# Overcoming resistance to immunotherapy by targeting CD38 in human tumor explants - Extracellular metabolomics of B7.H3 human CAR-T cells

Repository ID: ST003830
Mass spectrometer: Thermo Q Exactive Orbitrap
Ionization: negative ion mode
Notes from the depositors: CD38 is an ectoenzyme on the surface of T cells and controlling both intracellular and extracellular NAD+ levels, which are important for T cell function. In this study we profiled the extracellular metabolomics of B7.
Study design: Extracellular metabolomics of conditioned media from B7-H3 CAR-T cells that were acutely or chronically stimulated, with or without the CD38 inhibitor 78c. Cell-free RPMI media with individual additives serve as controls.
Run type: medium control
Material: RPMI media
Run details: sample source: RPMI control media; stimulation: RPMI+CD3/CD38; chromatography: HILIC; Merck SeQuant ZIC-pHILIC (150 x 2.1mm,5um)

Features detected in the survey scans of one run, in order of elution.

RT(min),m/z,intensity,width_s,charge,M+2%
2.39,145.014,4.6e5,12,-,-
2.39,152.035,3.9e5,19,-,-
2.39,259.033,2.9e5,22,-,-
2.39,115.003,2.6e5,15,-,-
2.39,136.053,2.6e5,16,-,-
2.41,112.985,1.9e6,12,-,-
2.41,176.071,1.8e6,27,1,-
2.41,100.985,1.2e6,55,-,-
2.41,166.070,2.3e5,23,-,-
2.43,107.061,7.3e5,24,-,-
2.43,162.960,2.7e5,61,-,-
2.45,199.007,1.7e6,15,1,5
2.47,125.024,2.5e6,10,1,-
2.47,121.040,1.5e6,24,-,-
2.47,107.036,1.2e6,5,-,-
2.47,149.035,9.2e5,24,-,-
2.47,232.924,8.8e5,6,-,-
2.47,132.056,8.7e5,5,-,-
2.47,145.052,4.7e5,5,-,-
2.47,163.062,4.6e5,7,-,-
2.47,148.051,4.3e5,5,-,-
2.47,121.052,4.1e5,6,-,-
2.47,122.036,4.0e5,5,-,-
2.47,171.067,3.9e5,5,-,-
2.47,131.036,3.4e5,6,-,-
2.47,292.891,3.0e5,5,-,-
2.47,118.041,2.7e5,7,-,-
2.47,167.046,2.6e5,24,-,-
2.47,133.040,2.4e5,24,-,-
2.47,157.051,2.4e5,7,-,-
2.49,162.894,5.0e5,12,-,-
2.51,118.904,1.5e6,10,-,-
2.51,116.907,1.5e6,10,-,-
2.51,120.901,5.3e5,9,-,-
2.51,160.897,5.3e5,12,-,-
2.51,113.024,3.5e5,15,-,-
2.51,143.035,2.3e5,15,-,-
2.53,149.001,1.6e6,12,-,-
2.53,138.019,3.8e5,15,-,-
2.53,151.040,3.5e5,27,-,-
2.53,137.024,2.6e5,17,-,-
2.55,228.033,6.1e5,22,-,-
2.55,227.997,3.0e5,8,-,-
2.57,171.012,2.5e6,13,1,4
2.57,121.029,1.7e6,12,1,-
2.57,182.082,3.6e5,30,-,-
2.61,106.041,7.7e5,5,-,-
2.61,241.073,5.3e5,17,-,-
2.61,132.056,4.6e5,5,-,-
2.61,163.062,2.9e5,6,-,-
2.61,131.036,2.9e5,6,-,-
2.61,145.052,2.8e5,5,-,-
2.61,74.991,2.6e5,9,-,-
2.61,148.051,2.3e5,5,-,-
2.67,239.019,6.8e5,14,-,-
2.67,165.055,5.7e5,20,-,-
2.67,298.913,2.8e5,121,-,-
2.67,225.040,2.8e5,31,-,-
2.67,172.098,2.6e5,34,-,-
2.67,169.014,2.3e5,12,-,-
2.71,83.014,4.1e5,12,-,-
2.72,131.071,6.4e5,28,-,-
2.72,321.091,4.9e5,21,1,-
2.72,393.041,3.2e5,15,1,-
2.74,139.007,1.1e6,8,-,-
2.74,301.056,2.3e5,19,-,-
2.76,74.025,7.2e5,30,-,-
2.76,366.032,2.9e5,22,-,-
2.78,129.019,1.6e6,21,-,-
2.78,154.998,8.3e5,12,-,-
2.78,194.905,6.5e5,55,-,-
2.78,214.048,4.1e5,24,1,-
2.78,223.072,3.7e5,17,-,-
2.78,385.140,2.9e5,16,1,-
2.80,217.035,5.8e5,14,-,-
2.80,209.093,2.8e5,16,-,-
2.82,143.071,2.8e5,50,-,-
2.82,144.030,2.6e5,19,-,-
2.84,226.017,2.3e6,10,-,-
2.84,242.012,1.4e6,12,1,5
2.84,258.920,5.4e5,133,-,-
2.84,241.119,2.9e5,27,-,-
2.84,474.077,2.3e5,19,-,-
2.84,208.061,2.2e5,27,-,-
2.86,139.007,2.2e6,7,1,4
2.86,158.082,2.0e6,24,1,-
2.86,105.019,7.4e5,12,-,-
2.86,84.009,3.9e5,59,-,-
2.86,454.089,3.6e5,17,-,-
2.86,292.891,2.9e5,6,-,-
2.88,232.924,7.8e5,7,-,-
2.88,132.056,4.0e5,6,-,-
2.92,109.029,6.4e5,12,-,-
2.92,181.061,2.3e5,21,-,-
2.94,209.045,6.1e5,20,1,-
2.94,194.049,3.5e5,19,-,-
2.94,185.045,2.7e5,22,-,-
2.96,100.040,3.4e5,12,-,-
2.96,126.002,2.8e5,16,-,-
2.96,352.016,2.3e5,14,-,-
